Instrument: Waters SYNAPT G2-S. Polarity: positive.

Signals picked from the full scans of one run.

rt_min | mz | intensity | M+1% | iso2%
0.49 | 624.306 | 1.7e4 | - | -
0.51 | 507.227 | 4.5e5 | 18 | 3
0.53 | 485.245 | 9.2e5 | 20 | 3
0.53 | 163.108 | 2.0e5 | 6 | 1
0.53 | 324.176 | 1.8e5 | 12 | 2
0.53 | 162.076 | 6.6e4 | 6 | -
0.53 | 205.118 | 4.3e4 | 8 | -
0.53 | 604.254 | 3.0e4 | - | -
0.53 | 187.108 | 2.7e4 | - | -
0.53 | 144.066 | 2.5e4 | - | -
0.53 | 145.097 | 1.9e4 | - | -
0.53 | 647.297 | 1.5e4 | 25 | 5
0.53 | 366.187 | 1.0e4 | 22 | -
0.55 | 582.273 | 1.8e6 | 24 | 4
0.55 | 600.283 | 1.6e6 | 24 | 4
0.55 | 263.146 | 5.9e5 | 8 | 1
0.55 | 176.092 | 2.7e5 | 6 | 1
0.55 | 246.119 | 4.5e4 | 12 | -
0.55 | 300.645 | 2.8e4 | 30 | -
0.55 | 553.220 | 2.7e4 | 31 | 19
0.55 | 221.124 | 2.6e4 | 8 | -
0.55 | 650.247 | 2.5e4 | 39 | 20
0.55 | 158.081 | 1.8e4 | - | -
0.55 | 596.288 | 1.2e4 | 25 | -
0.55 | 204.098 | 9.8e3 | - | -
0.55 | 294.118 | 9.6e3 | 13 | -
0.56 | 621.195 | 2.6e4 | 48 | 32
0.56 | 544.245 | 1.9e4 | 22 | 6
0.56 | 392.151 | 1.5e4 | 30 | 16
0.56 | 302.625 | 1.4e4 | 43 | -
0.56 | 308.218 | 1.3e4 | 13 | -
0.56 | 672.218 | 1.1e4 | 53 | 43
0.58 | 425.199 | 4.3e5 | 15 | 2
0.58 | 407.188 | 2.0e5 | 14 | 2
0.58 | 291.640 | 1.3e5 | 27 | -
0.58 | 288.098 | 2.4e4 | 55 | -
0.58 | 336.612 | 1.3e4 | 52 | -
0.58 | 338.144 | 1.2e4 | 16 | -
0.58 | 128.019 | 1.2e4 | - | -
0.58 | 320.134 | 1.0e4 | - | -
0.58 | 289.098 | 1.0e4 | 29 | -
0.58 | 359.615 | 1.0e4 | - | -
0.60 | 182.963 | 1.2e5 | - | -
0.60 | 200.973 | 5.2e4 | - | -
0.60 | 184.960 | 3.0e4 | 14 | -
0.60 | 183.964 | 3.0e4 | - | -
0.60 | 218.983 | 2.9e4 | - | -
0.60 | 198.940 | 2.8e4 | 15 | -
0.60 | 223.989 | 2.7e4 | - | -
0.60 | 201.974 | 1.3e4 | - | -
0.60 | 202.971 | 1.3e4 | 15 | -
0.60 | 241.999 | 1.1e4 | - | -
0.60 | 110.009 | 9.9e3 | - | -
0.60 | 216.950 | 8.7e3 | - | -
0.60 | 240.953 | 8.6e3 | - | -
0.63 | 351.050 | 5.4e4 | - | -
0.63 | 130.086 | 4.7e4 | 7 | -
0.63 | 451.149 | 4.6e4 | - | -
0.63 | 283.062 | 1.8e4 | - | -
0.63 | 237.070 | 1.8e4 | 22 | -
0.63 | 215.087 | 1.2e4 | 24 | -
0.63 | 305.057 | 9.3e3 | - | -
0.65 | 507.227 | 6.5e5 | 19 | 3
0.65 | 523.201 | 2.3e5 | 19 | 8
0.67 | 191.077 | 9.7e4 | 5 | -
0.67 | 604.254 | 9.3e3 | 25 | -
0.68 | 200.041 | 1.9e4 | - | -
0.68 | 207.051 | 1.7e4 | - | -
0.68 | 169.095 | 1.7e4 | - | -
0.68 | 219.083 | 1.6e4 | - | -
0.68 | 197.101 | 1.2e4 | - | -
0.68 | 179.090 | 9.2e3 | - | -
0.71 | 203.053 | 1.1e5 | 5 | -
0.71 | 191.040 | 7.7e4 | - | -
0.71 | 178.059 | 2.8e4 | - | -
0.71 | 207.014 | 2.6e4 | - | -
0.71 | 205.068 | 2.1e4 | - | -
0.71 | 214.006 | 1.8e4 | - | -
0.71 | 151.048 | 1.2e4 | - | -
0.71 | 169.059 | 9.0e3 | - | -
0.73 | 175.119 | 9.7e5 | 6 | -
0.73 | 158.093 | 6.7e4 | 6 | -
0.73 | 156.077 | 4.8e4 | 6 | -
0.73 | 292.198 | 3.5e4 | - | -
0.73 | 110.071 | 2.7e4 | 5 | -
0.73 | 130.094 | 2.4e4 | - | -
0.73 | 160.035 | 1.3e4 | - | -
0.75 | 365.105 | 1.3e5 | 10 | 3
0.75 | 527.158 | 1.1e5 | 17 | 4
0.75 | 381.079 | 5.6e4 | 12 | -
0.75 | 203.150 | 5.0e4 | - | -
0.75 | 543.132 | 5.0e4 | 18 | 12
0.75 | 116.071 | 4.8e4 | 5 | -
0.75 | 118.086 | 4.4e4 | - | -
0.75 | 138.055 | 3.9e4 | - | -
0.75 | 379.121 | 2.9e4 | 13 | -
0.75 | 243.170 | 2.4e4 | - | -
0.75 | 130.050 | 1.7e4 | - | -
0.75 | 302.244 | 1.6e4 | - | -
0.75 | 368.166 | 1.4e4 | - | -
0.75 | 395.094 | 9.1e3 | 16 | 12
0.75 | 685.282 | 8.8e3 | - | -
0.76 | 689.211 | 2.3e5 | 22 | 5
0.76 | 705.185 | 6.7e4 | 21 | 11
0.76 | 214.130 | 1.5e4 | - | -
0.76 | 291.130 | 1.2e4 | - | -
0.76 | 143.082 | 9.3e3 | - | -
0.78 | 272.172 | 3.1e4 | - | -
0.78 | 229.118 | 3.1e4 | - | -
0.78 | 274.187 | 2.5e4 | - | -
0.78 | 266.074 | 1.6e4 | - | -
0.80 | 269.161 | 3.8e4 | - | -
0.80 | 361.208 | 1.6e4 | - | -
0.80 | 408.233 | 1.3e4 | - | -
0.81 | 288.203 | 1.1e5 | 11 | -
0.81 | 286.151 | 1.1e5 | 11 | -
0.81 | 152.057 | 3.0e4 | - | -
0.81 | 228.145 | 2.3e4 | - | -
0.81 | 285.119 | 9.6e3 | - | -
0.81 | 319.140 | 9.1e3 | - | -
0.83 | 254.161 | 3.5e5 | 11 | -
0.83 | 235.119 | 1.6e5 | 10 | -
0.83 | 136.076 | 1.3e5 | 8 | -
0.83 | 276.144 | 8.7e4 | 11 | -
0.83 | 226.155 | 6.6e4 | 13 | -
0.83 | 147.044 | 5.7e4 | - | -
0.83 | 137.046 | 5.7e4 | - | -
0.83 | 119.049 | 5.0e4 | 9 | -
0.83 | 383.203 | 4.9e4 | - | -
0.83 | 165.055 | 4.7e4 | - | -
0.83 | 123.044 | 4.0e4 | - | -
0.83 | 262.128 | 4.0e4 | - | -
0.83 | 213.123 | 3.7e4 | - | -
0.83 | 209.128 | 3.2e4 | 11 | -
0.83 | 261.145 | 3.1e4 | - | -
0.83 | 403.229 | 2.8e4 | 25 | -
0.83 | 375.230 | 2.8e4 | 15 | -
0.83 | 422.249 | 2.7e4 | 23 | -
0.83 | 182.081 | 2.7e4 | - | -
0.83 | 348.070 | 2.7e4 | 15 | -
0.83 | 247.129 | 2.4e4 | - | -
0.83 | 250.038 | 2.0e4 | - | -
0.83 | 229.154 | 2.0e4 | - | -
0.83 | 442.266 | 1.8e4 | 25 | -
0.83 | 374.242 | 1.7e4 | - | -
0.83 | 241.155 | 1.6e4 | - | -
0.83 | 230.123 | 1.6e4 | - | -
0.83 | 311.125 | 1.5e4 | - | -
0.83 | 147.076 | 1.5e4 | - | -
0.83 | 290.124 | 1.4e4 | - | -
0.83 | 186.022 | 1.4e4 | - | -
0.83 | 227.102 | 1.3e4 | - | -
0.83 | 295.129 | 1.3e4 | - | -
0.83 | 269.111 | 1.1e4 | - | -
0.83 | 241.081 | 1.0e4 | - | -
0.83 | 283.127 | 1.0e4 | - | -
0.83 | 246.145 | 1.0e4 | - | -
0.83 | 326.126 | 1.0e4 | - | -
0.83 | 204.129 | 9.9e3 | - | -
0.83 | 346.041 | 9.5e3 | - | -
0.83 | 251.150 | 9.3e3 | - | -
0.83 | 403.171 | 9.2e3 | - | -
0.83 | 314.171 | 8.8e3 | - | -
0.85 | 373.244 | 5.6e4 | - | -
0.85 | 195.113 | 2.2e4 | - | -
0.85 | 195.076 | 1.2e4 | - | -
0.87 | 371.231 | 2.1e4 | - | -
0.92 | 120.081 | 3.4e5 | 7 | -
0.92 | 166.086 | 3.5e4 | 10 | -
0.92 | 103.054 | 1.5e4 | - | -
1.02 | 133.032 | 5.1e4 | - | -
1.05 | 150.058 | 1.2e4 | - | -
1.13 | 158.092 | 1.1e4 | - | -
1.17 | 215.016 | 2.7e4 | - | -
1.19 | 348.070 | 1.4e4 | 16 | 3
1.20 | 235.119 | 5.5e4 | 11 | -
1.20 | 269.161 | 1.0e4 | - | -
1.22 | 213.123 | 1.3e4 | 14 | -
1.27 | 136.076 | 2.8e5 | 8 | -
1.27 | 165.055 | 1.2e5 | 8 | 1
1.27 | 147.044 | 1.2e5 | 8 | -
1.27 | 119.049 | 1.0e5 | 7 | -
1.27 | 123.044 | 9.6e4 | 6 | 1
1.27 | 182.081 | 7.1e4 | 9 | -
1.29 | 204.063 | 8.8e3 | - | -
1.36 | 190.011 | 9.6e3 | 11 | -
1.39 | 227.103 | 1.5e4 | 12 | -
1.45 | 347.025 | 1.1e4 | - | -
1.45 | 311.123 | 1.0e4 | 16 | 5
1.61 | 290.123 | 9.4e3 | - | -
1.64 | 297.057 | 1.0e4 | 10 | 8
1.64 | 234.085 | 8.9e3 | 14 | -
1.66 | 226.155 | 3.1e4 | 12 | 1
1.66 | 174.055 | 1.3e4 | 15 | -
1.66 | 209.128 | 1.1e4 | 11 | -
1.68 | 268.104 | 1.5e4 | - | -
1.74 | 261.144 | 3.7e4 | 13 | -
1.74 | 283.126 | 9.8e3 | 13 | -
1.81 | 276.144 | 5.2e4 | 12 | 3
1.81 | 195.076 | 1.0e4 | 12 | -
